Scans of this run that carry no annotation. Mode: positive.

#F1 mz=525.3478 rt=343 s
117.0648:1 495.3199:1 525.3472:100

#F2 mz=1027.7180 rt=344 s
117.0645:1 1025.6980:2 1027.7169:100

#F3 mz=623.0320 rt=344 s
393.9628:27 413.9700:15 455.9830:20 475.9893:26 477.9853:41 540.0035:100 558.0146:34 620.4109:28 620.9103:20 623.0319:76

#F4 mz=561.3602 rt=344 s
525.3470:62 525.8488:31 526.3494:11 526.8513:3 561.3591:100

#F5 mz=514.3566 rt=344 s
117.0637:37 214.9530:31 256.2468:27 331.1952:36 363.1657:31 371.2339:30 389.2414:100 447.2906:84 505.3273:54 512.5062:28

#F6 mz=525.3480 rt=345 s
389.2453:1 525.3475:100

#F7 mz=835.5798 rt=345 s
835.5796:100

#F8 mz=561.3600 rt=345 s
519.2549:2 524.3398:2 525.3468:52 525.8481:27 526.3509:10 526.8492:3 558.0186:2 558.3541:2 559.3578:3 561.3584:100

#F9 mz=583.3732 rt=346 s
117.0271:1 519.2587:5 520.2617:1 547.3648:1 554.3671:7 554.8721:4 555.3749:1 558.0135:1 558.3538:1 583.3721:100

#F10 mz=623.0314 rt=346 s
393.9637:26 413.9706:16 455.9823:23 475.9884:26 477.9857:40 540.0032:100 558.0148:34 620.4089:25 620.9122:18 623.0320:80

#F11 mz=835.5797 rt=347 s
835.5790:100

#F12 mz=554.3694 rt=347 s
524.3392:1 525.3463:1 552.6766:1 554.3693:100

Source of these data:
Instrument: impact HD
This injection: time: 48 h; medium: Nutrient Broth; run type: medium control; material: bacterial culture extract
Study: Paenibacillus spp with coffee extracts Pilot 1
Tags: Paenibacillus, Coffee
Repository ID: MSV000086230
